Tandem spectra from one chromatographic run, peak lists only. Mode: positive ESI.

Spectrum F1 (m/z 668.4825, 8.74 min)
(311.297 999),(389.251 362),(312.303 290),(666.637 230),(283.270 202),(447.298 191),(621.412 187)

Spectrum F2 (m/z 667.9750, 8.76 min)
(311.299 999),(389.255 254),(312.295 247),(447.302 243),(137.012 175),(121.014 169),(385.239 156)

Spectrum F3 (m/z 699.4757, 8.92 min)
(699.477 999),(447.300 50),(389.247 42)

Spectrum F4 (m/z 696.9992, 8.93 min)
(311.293 999),(447.289 605)

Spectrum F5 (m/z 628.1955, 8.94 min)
(355.071 999),(223.064 542),(356.072 443),(285.012 423),(299.062 412),(281.053 271),(225.044 245),(357.069 230),(371.101 226),(359.028 183),(267.000 164),(341.019 150),(625.037 104),(301.061 97),(224.066 97),(297.083 96),(372.103 95),(373.087 92),(286.013 88),(73.047 79),(149.045 76),(300.063 76),(360.032 72),(287.007 71),(207.034 68),(429.089 61),(167.055 61),(226.045 58)

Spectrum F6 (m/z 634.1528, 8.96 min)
(634.152 999),(357.067 153),(358.075 119),(301.063 90),(287.007 70),(356.069 63),(300.063 60),(224.065 57),(225.056 55),(283.265 54),(374.104 53),(226.059 41),(285.008 38),(223.061 36),(343.023 31),(373.098 29),(288.003 27),(297.082 27),(299.068 26),(359.031 25),(359.072 23),(311.292 22),(432.084 21),(302.053 19),(360.071 19)

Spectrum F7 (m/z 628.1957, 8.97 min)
(355.071 999),(299.062 407),(223.065 391),(356.072 352),(285.011 324),(225.044 252),(371.103 234),(359.030 176),(357.069 175),(281.052 163),(267.000 154),(224.066 125),(300.063 102),(73.045 101),(286.013 85),(429.090 84),(207.033 83),(341.020 77),(372.103 76),(360.027 61),(282.054 60),(301.062 60),(297.081 59),(268.000 50),(149.045 50),(373.096 49),(361.028 46),(226.042 43)

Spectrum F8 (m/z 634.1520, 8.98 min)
(634.151 999),(357.067 103),(223.065 84),(356.077 81),(225.062 75),(358.070 75),(287.011 64),(300.062 48),(432.090 45),(283.264 36),(311.295 36),(267.998 34),(372.095 34),(359.061 33),(282.058 33),(361.032 33),(226.042 32),(301.058 32),(286.008 31),(373.095 30),(283.054 28),(299.063 27),(285.013 26),(224.065 25),(270.001 24),(267.003 23),(355.074 23),(375.086 22)

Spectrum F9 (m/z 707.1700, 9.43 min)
(707.168 999),(357.069 164),(355.072 147),(356.071 110),(223.065 108),(373.097 64),(301.059 57),(299.064 57),(361.024 55),(372.102 50),(287.008 49),(225.045 49),(358.065 46),(359.031 46),(374.100 43),(431.088 40),(342.012 39),(341.023 38),(285.014 36),(343.018 34),(300.068 31),(267.000 30),(447.119 28),(430.095 27),(224.063 26),(417.032 25),(371.102 24),(149.046 22)

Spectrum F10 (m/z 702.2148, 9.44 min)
(355.071 999),(223.065 405),(359.030 400),(356.072 346),(299.063 344),(371.104 249),(429.089 234),(225.044 218),(357.068 174),(285.012 161),(341.018 146),(281.052 144),(300.062 135),(360.030 132),(372.105 119),(267.000 110),(224.064 108),(286.010 96),(430.089 94),(373.091 86),(445.120 72),(301.061 71),(73.047 69),(297.081 67),(207.033 66),(361.027 64),(431.088 62),(343.017 60)

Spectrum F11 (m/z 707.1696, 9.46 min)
(707.170 999),(355.073 119),(357.067 104),(356.070 75),(223.064 62),(225.062 56),(358.066 53),(299.067 48),(361.025 45),(300.062 42),(431.086 41),(281.050 38),(285.012 38),(287.012 34),(224.065 33),(373.099 33),(359.030 32),(286.009 31),(301.055 30),(267.000 28),(73.045 26),(343.016 25),(283.050 25),(371.103 25),(342.021 23),(372.100 22),(341.020 22),(297.083 20)

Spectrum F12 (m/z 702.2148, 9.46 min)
(355.071 999),(299.064 369),(223.063 357),(356.071 347),(359.030 299),(285.010 239),(429.092 218),(371.104 214),(341.019 197),(281.054 194),(357.069 160),(225.044 147),(266.999 146),(372.102 122),(149.045 104),(300.063 97),(297.086 90),(224.067 81),(360.029 80),(286.010 75),(445.122 73),(430.090 69),(361.029 66),(431.086 58),(167.056 56),(301.063 53),(282.052 52),(207.033 46)

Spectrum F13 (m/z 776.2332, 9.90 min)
(355.071 999),(356.072 396),(299.062 368),(371.101 327),(223.063 315),(359.029 312),(281.053 270),(429.090 214),(357.069 212),(285.011 205),(341.018 189),(267.001 155),(225.046 134),(360.030 125),(372.104 118),(430.089 113),(300.065 113),(445.122 91),(297.083 88),(361.029 78),(149.045 73),(224.065 68),(358.069 65),(301.059 64),(73.046 61),(286.010 58),(373.094 56),(415.037 54)

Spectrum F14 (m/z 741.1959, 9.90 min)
(299.062 999),(359.030 536),(281.052 499),(149.045 393),(415.038 320),(300.063 279),(355.071 277),(239.096 255),(167.057 241),(341.019 215),(225.043 210),(147.066 203),(344.978 180),(221.084 170),(360.030 166),(429.088 156),(301.060 136),(207.032 129),(361.029 112),(342.021 108),(416.038 106),(282.053 105),(73.046 88),(356.068 87),(326.965 85),(285.007 82),(283.045 79),(417.033 72)

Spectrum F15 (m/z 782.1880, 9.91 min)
(782.191 999),(357.067 171),(356.072 111),(355.070 107),(358.070 103),(373.096 70),(371.102 54),(223.065 51),(343.016 49),(359.028 49),(225.047 47),(285.011 46),(299.065 46),(431.085 46),(432.094 43),(300.062 40),(301.060 39),(372.105 39),(287.009 37),(361.029 36),(374.098 34),(282.056 33),(341.022 32),(360.031 31),(359.070 28),(224.064 27),(342.020 24),(227.041 23)

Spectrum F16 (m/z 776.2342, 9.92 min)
(355.070 999),(299.062 415),(356.070 378),(223.064 375),(371.100 305),(359.029 264),(429.089 256),(281.053 195),(285.010 195),(357.070 173),(341.018 136),(267.001 119),(360.031 113),(372.102 109),(297.082 109),(430.087 104),(149.045 100),(300.063 93),(225.044 86),(373.099 76),(301.059 75),(361.023 75),(431.086 64),(207.034 58),(445.118 57),(282.054 52),(446.122 51),(167.057 47)

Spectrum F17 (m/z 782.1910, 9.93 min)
(782.188 999),(357.068 150),(356.073 147),(355.070 104),(358.071 99),(299.066 64),(287.009 63),(431.086 63),(361.028 61),(301.060 59),(372.102 58),(300.063 53),(224.064 50),(359.031 49),(373.094 48),(225.058 47),(223.064 45),(432.086 42),(374.104 40),(266.999 38),(226.061 38),(285.017 36),(429.085 36),(371.101 34),(359.068 30),(302.069 29),(268.997 29),(343.018 29)

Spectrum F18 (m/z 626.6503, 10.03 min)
(623.032 999),(624.036 718),(541.010 170),(625.038 89),(478.988 79),(540.012 72),(559.024 64),(542.011 57),(394.976 50)

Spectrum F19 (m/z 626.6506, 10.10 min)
(623.032 999),(624.034 729),(541.012 112),(625.041 98),(477.993 63),(478.990 60),(559.018 59),(540.004 44)

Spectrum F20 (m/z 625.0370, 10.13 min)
(622.030 999),(623.033 181),(540.007 115),(477.990 44)

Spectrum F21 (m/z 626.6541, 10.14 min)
(623.034 999),(624.033 805),(541.008 126),(625.033 119),(559.016 70),(542.014 70),(478.993 61),(477.992 60),(393.969 48),(622.033 46),(540.007 46),(395.974 42),(456.991 41)

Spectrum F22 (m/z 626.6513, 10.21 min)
(623.032 999),(624.033 629),(541.009 155),(559.016 63),(625.034 61),(542.013 61),(478.992 55),(622.026 44)

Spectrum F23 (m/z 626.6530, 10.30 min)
(623.032 999),(624.035 757),(541.011 156),(542.008 87),(625.040 84),(478.995 58),(477.996 49)

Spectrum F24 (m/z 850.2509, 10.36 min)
(355.070 999),(371.101 421),(356.071 332),(299.063 302),(359.029 244),(223.065 235),(429.090 206),(357.068 190),(285.010 176),(372.101 141),(341.020 133),(281.052 121),(430.089 114),(445.120 109),(360.032 100),(300.062 98),(373.091 85),(431.089 80),(225.043 74),(361.029 72),(297.084 68),(149.045 66),(342.018 63),(415.039 56),(446.119 50),(167.058 47),(266.999 47),(73.046 44)

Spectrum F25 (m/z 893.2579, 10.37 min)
(355.070 999),(356.071 324),(371.102 229),(299.063 205),(429.091 169),(359.030 166),(357.068 160),(223.063 157),(281.051 135),(341.020 114),(285.012 108),(373.098 100),(221.086 97),(239.096 95),(430.092 87),(266.999 84),(360.026 82),(445.121 77),(503.110 75),(415.036 74),(225.043 68),(446.118 65),(431.095 64),(301.062 56),(149.046 56),(372.104 55),(167.059 52),(282.054 50)

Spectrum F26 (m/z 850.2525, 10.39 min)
(355.071 999),(371.102 359),(299.064 338),(356.070 312),(359.028 303),(429.088 244),(223.064 215),(357.069 176),(341.019 152),(281.051 137),(285.010 133),(372.105 122),(445.120 117),(360.030 91),(149.044 87),(300.062 83),(430.087 80),(373.093 70),(225.047 70),(267.001 67),(301.061 60),(446.120 60),(361.023 59),(73.046 57),(286.010 53),(342.015 49),(431.091 46),(282.052 45)

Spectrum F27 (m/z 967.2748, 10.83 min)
(355.072 999),(429.089 539),(371.103 373),(359.028 365),(299.063 297),(357.069 261),(356.071 242),(430.093 209),(341.018 181),(431.089 169),(445.119 164),(239.097 161),(223.065 148),(281.053 145),(221.086 116),(285.014 113),(503.107 113),(360.029 112),(225.046 89),(372.098 86),(297.084 85),(373.101 80),(415.038 79),(149.045 79),(358.070 70),(361.028 70),(446.121 67),(240.098 53)

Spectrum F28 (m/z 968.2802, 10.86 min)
(355.070 999),(429.089 641),(359.030 508),(371.102 412),(299.061 328),(356.070 324),(430.091 287),(341.019 249),(357.071 201),(445.118 199),(431.089 178),(360.031 158),(221.085 126),(223.064 124),(295.105 119),(239.097 119),(281.052 114),(167.058 102),(372.102 102),(446.129 96),(297.081 91),(358.064 91),(343.015 88),(373.093 88),(361.030 87),(285.009 84),(149.047 77),(267.001 66)

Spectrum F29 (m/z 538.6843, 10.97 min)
(282.281 999),(318.789 253),(363.797 219),(281.293 178),(426.802 169),(381.799 167),(283.280 165),(299.303 165),(408.787 153),(355.071 139),(471.799 133),(336.809 121),(453.783 101),(285.013 93),(256.264 84),(382.805 80),(299.060 79),(267.002 77),(319.801 77),(223.067 75),(454.789 72),(444.805 72),(307.108 62),(343.829 62),(291.807 60),(309.822 56),(73.048 55)

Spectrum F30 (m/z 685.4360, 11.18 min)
(685.437 999),(190.902 16)

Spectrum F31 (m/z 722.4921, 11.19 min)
(551.329 999),(607.391 938),(495.269 822),(663.453 681),(685.436 614),(608.393 427),(664.456 350),(552.332 350),(496.270 281),(686.440 170),(439.205 155),(665.462 85),(609.395 80),(440.210 76),(553.337 55)

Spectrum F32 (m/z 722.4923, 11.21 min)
(551.329 999),(495.267 837),(685.437 824),(607.392 761),(663.454 721),(608.397 367),(552.332 354),(664.456 303),(496.271 263),(686.440 236),(439.204 146),(609.402 88),(665.460 82),(497.275 75),(553.337 68),(440.206 44)

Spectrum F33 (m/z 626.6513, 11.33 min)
(623.032 999),(624.034 704),(541.011 129),(625.040 106),(559.015 74),(190.902 73),(223.063 64),(299.060 60),(456.989 55),(477.990 55),(355.070 46),(540.007 43),(478.991 42)

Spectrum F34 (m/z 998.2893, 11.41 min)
(355.071 999),(359.031 458),(371.101 405),(356.071 376),(429.090 337),(299.064 284),(372.101 178),(341.021 177),(357.071 147),(223.065 145),(445.121 142),(281.052 131),(430.096 118),(431.086 115),(285.015 106),(360.030 101),(446.120 94),(447.122 91),(373.103 87),(361.026 87),(415.032 82),(432.092 76),(167.057 74),(503.102 74),(266.995 64),(342.019 64),(297.078 63),(298.087 50)

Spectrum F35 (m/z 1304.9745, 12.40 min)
(701.964 999),(703.960 549),(683.950 275),(711.956 199),(1304.979 178),(702.970 111),(685.952 101),(713.961 68),(704.958 52),(705.981 47)

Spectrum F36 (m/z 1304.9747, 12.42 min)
(701.964 999),(703.961 411),(683.956 244),(1304.980 178),(711.960 164),(685.946 116),(702.970 77),(704.973 73),(713.958 49),(686.954 41)

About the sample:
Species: Acinonyx jubatus
Mass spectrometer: maXis
Treatment: diet transition phase 2
Method: C18 UHPLC, maXis Q-TOF, positive mode
Material: feces
Extract: 50% methanol
Title: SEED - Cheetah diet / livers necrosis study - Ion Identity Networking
